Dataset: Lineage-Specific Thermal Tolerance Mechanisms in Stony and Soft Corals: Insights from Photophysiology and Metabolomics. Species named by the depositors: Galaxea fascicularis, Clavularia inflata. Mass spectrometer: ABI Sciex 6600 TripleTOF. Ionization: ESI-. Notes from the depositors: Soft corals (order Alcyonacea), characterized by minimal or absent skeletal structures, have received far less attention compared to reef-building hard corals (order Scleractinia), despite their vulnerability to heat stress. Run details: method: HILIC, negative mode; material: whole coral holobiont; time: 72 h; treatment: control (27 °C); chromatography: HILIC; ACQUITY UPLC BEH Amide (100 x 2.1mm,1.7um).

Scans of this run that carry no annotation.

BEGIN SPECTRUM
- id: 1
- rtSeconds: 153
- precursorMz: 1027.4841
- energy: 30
m/z (Th)|Rel. Int.
993.542|1000
END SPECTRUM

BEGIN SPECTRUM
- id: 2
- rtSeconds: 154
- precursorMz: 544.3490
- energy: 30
m/z (Th)|Rel. Int.
494.364|1000
492.360|29
END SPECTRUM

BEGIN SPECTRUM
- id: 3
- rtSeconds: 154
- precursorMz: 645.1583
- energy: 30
m/z (Th)|Rel. Int.
645.161|1000
609.191|344
607.183|326
577.162|14
565.197|46
563.196|67
537.199|14
535.194|20
533.170|516
532.168|14
531.167|550
505.177|15
END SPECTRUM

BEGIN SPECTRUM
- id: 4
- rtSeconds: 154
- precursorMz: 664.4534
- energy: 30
m/z (Th)|Rel. Int.
664.449|1000
645.157|461
628.206|188
607.188|416
607.174|185
579.340|30
575.393|120
533.175|361
533.152|260
531.177|274
464.311|81
446.296|159
199.130|97
END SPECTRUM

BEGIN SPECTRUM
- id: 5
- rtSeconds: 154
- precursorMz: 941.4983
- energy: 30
m/z (Th)|Rel. Int.
941.504|1000
938.481|7
905.514|13
655.336|10
649.357|5
629.305|5
END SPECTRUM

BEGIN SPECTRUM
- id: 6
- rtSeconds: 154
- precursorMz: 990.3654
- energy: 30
m/z (Th)|Rel. Int.
965.506|1000
962.419|21
930.544|194
929.551|20
674.352|506
673.346|245
656.338|73
655.346|20
654.342|55
416.138|24
398.135|48
397.132|106
379.117|22
275.199|29
273.190|36
END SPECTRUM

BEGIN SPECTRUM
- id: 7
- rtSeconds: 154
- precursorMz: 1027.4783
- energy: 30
m/z (Th)|Rel. Int.
991.543|152
991.506|737
991.472|229
991.442|152
989.492|507
96.927|79
94.924|1000
92.929|418
END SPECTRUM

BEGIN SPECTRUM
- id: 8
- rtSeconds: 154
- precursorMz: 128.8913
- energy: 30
m/z (Th)|Rel. Int.
128.894|1000
END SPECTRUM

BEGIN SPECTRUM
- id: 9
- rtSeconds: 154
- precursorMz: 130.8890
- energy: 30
m/z (Th)|Rel. Int.
76.970|1000
END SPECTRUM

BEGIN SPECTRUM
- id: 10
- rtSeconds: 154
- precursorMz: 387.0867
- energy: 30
m/z (Th)|Rel. Int.
351.217|260
226.078|625
180.029|1000
111.087|146
59.018|27
59.011|107
END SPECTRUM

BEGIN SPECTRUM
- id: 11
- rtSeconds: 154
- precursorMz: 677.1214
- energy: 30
m/z (Th)|Rel. Int.
677.124|1000
641.143|587
597.172|90
597.142|60
565.130|511
537.153|34
END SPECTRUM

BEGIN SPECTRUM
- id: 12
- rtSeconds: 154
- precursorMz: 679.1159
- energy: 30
m/z (Th)|Rel. Int.
679.116|1000
643.197|659
643.136|297
641.143|231
629.408|14
599.211|28
599.187|56
597.151|77
584.340|14
583.144|28
567.142|150
567.109|54
565.151|27
565.131|143
539.139|40
539.119|40
532.214|13
410.316|104
END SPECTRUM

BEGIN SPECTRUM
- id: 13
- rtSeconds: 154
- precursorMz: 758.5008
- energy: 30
m/z (Th)|Rel. Int.
758.507|1000
311.193|38
END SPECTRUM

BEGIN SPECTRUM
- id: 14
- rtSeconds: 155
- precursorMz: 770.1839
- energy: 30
m/z (Th)|Rel. Int.
770.193|119
734.207|1000
690.232|50
658.149|225
622.176|30
563.163|29
END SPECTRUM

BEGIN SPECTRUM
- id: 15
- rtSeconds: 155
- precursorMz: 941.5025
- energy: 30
m/z (Th)|Rel. Int.
941.509|1000
938.567|7
905.551|6
649.345|10
END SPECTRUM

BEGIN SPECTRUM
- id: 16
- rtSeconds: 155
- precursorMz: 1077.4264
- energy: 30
m/z (Th)|Rel. Int.
1041.446|63
1041.423|125
929.532|415
397.140|136
146.866|259
144.868|1000
END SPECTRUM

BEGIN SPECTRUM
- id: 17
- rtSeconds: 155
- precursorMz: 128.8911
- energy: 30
m/z (Th)|Rel. Int.
67.020|1000
END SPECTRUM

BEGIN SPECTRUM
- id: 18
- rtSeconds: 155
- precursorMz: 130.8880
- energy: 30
m/z (Th)|Rel. Int.
130.890|1000
END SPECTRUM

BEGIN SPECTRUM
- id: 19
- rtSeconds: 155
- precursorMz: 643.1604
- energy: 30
m/z (Th)|Rel. Int.
643.162|890
607.186|595
575.154|27
563.195|113
535.201|28
531.169|1000
503.173|36
END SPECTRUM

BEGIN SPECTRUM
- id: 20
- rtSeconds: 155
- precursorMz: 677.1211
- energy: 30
m/z (Th)|Rel. Int.
677.124|1000
643.191|45
643.162|212
643.145|81
641.266|20
641.148|388
639.181|40
639.119|30
623.142|30
609.124|20
607.208|44
607.175|147
597.171|15
597.155|29
569.178|28
569.152|85
565.167|85
565.119|388
563.197|28
563.183|14
539.150|18
531.184|55
531.166|333
END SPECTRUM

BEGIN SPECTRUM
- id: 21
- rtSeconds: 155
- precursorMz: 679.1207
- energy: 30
m/z (Th)|Rel. Int.
679.128|1000
643.201|286
643.174|50
643.139|382
641.159|53
641.137|156
629.416|125
629.293|12
611.152|11
599.170|37
599.147|85
597.152|51
585.149|11
571.178|33
569.159|11
567.125|241
565.127|171
539.133|32
537.131|32
529.151|21
410.318|28
END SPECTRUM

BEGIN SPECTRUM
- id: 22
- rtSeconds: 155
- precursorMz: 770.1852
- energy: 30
m/z (Th)|Rel. Int.
770.190|120
734.217|1000
690.189|28
658.146|226
563.162|72
519.167|25
END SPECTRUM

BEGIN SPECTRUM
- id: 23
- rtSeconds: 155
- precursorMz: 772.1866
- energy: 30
m/z (Th)|Rel. Int.
772.195|101
736.275|75
736.210|733
734.205|1000
690.190|67
664.192|45
660.142|387
659.130|47
658.062|24
565.160|36
565.144|79
563.149|85
521.178|37
END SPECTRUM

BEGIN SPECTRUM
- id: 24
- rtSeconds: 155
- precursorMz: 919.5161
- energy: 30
m/z (Th)|Rel. Int.
919.518|1000
883.563|8
655.322|10
END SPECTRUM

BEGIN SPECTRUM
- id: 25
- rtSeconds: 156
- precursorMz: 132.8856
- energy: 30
m/z (Th)|Rel. Int.
132.882|583
97.936|1000
END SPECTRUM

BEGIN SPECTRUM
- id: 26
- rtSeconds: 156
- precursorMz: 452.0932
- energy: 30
m/z (Th)|Rel. Int.
358.115|883
235.969|478
148.038|521
125.025|1000
119.031|85
97.032|536
89.023|440
END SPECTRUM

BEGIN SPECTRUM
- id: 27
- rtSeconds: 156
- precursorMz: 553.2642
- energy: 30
m/z (Th)|Rel. Int.
553.269|1000
480.324|32
442.107|13
442.079|13
428.108|13
428.073|55
428.047|13
300.067|61
299.114|7
286.079|10
286.052|112
256.080|10
225.006|14
155.064|5
141.049|15
141.020|9
140.973|7
111.010|13
END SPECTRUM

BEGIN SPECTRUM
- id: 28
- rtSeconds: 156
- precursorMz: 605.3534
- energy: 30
m/z (Th)|Rel. Int.
578.347|1000
576.542|29
569.236|117
553.294|43
518.324|49
490.329|719
464.322|26
302.987|21
END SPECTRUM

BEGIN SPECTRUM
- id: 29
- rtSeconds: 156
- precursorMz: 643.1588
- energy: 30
m/z (Th)|Rel. Int.
643.162|804
607.186|606
575.152|22
563.193|93
535.198|29
531.168|1000
503.171|35
END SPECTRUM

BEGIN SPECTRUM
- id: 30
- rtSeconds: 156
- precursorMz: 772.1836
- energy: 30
m/z (Th)|Rel. Int.
772.184|321
736.263|67
736.210|900
734.214|1000
692.228|58
692.201|44
690.185|36
664.204|36
662.220|28
660.160|137
660.137|272
659.151|35
658.208|21
643.160|407
643.121|21
641.126|21
624.173|41
607.188|388
580.180|40
565.200|49
565.153|141
563.216|92
563.164|105
563.141|23
549.178|39
534.190|25
531.161|317
521.167|135
519.148|50
505.171|31
503.167|31
END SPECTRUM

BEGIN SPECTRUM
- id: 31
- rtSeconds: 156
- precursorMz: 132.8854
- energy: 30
m/z (Th)|Rel. Int.
132.886|1000
97.933|858
END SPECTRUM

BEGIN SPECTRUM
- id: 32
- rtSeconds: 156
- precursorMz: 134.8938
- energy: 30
m/z (Th)|Rel. Int.
134.895|259
108.039|1000
107.036|272
99.925|646
97.928|30
93.028|414
92.025|174
80.024|50
69.026|46
68.027|33
66.017|192
65.014|144
64.009|34
END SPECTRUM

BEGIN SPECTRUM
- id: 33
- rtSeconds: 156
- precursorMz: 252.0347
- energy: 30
m/z (Th)|Rel. Int.
197.955|264
177.995|1000
116.936|405
END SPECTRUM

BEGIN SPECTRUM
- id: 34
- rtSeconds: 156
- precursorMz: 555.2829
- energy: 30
m/z (Th)|Rel. Int.
555.285|1000
225.008|10
END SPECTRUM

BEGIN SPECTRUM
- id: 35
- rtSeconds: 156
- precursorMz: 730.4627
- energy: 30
m/z (Th)|Rel. Int.
730.465|1000
555.286|656
311.185|26
END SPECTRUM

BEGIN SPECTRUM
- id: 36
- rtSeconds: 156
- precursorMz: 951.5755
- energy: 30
m/z (Th)|Rel. Int.
951.582|1000
948.567|9
945.577|6
945.538|146
915.616|10
913.578|9
379.125|9
END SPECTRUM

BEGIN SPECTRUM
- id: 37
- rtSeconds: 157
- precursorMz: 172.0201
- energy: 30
m/z (Th)|Rel. Int.
134.049|1000
107.037|183
92.025|44
END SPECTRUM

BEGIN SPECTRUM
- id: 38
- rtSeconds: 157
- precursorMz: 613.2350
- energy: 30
m/z (Th)|Rel. Int.
613.240|537
555.284|1000
356.993|185
END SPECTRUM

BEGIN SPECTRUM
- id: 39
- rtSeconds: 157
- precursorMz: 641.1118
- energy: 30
m/z (Th)|Rel. Int.
614.296|370
613.231|185
597.194|913
526.298|171
526.275|171
148.008|1000
END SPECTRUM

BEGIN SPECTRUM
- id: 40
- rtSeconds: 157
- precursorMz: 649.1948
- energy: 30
m/z (Th)|Rel. Int.
613.229|1000
611.195|132
611.171|62
577.255|29
567.198|20
537.193|21
535.173|198
533.170|30
356.990|166
END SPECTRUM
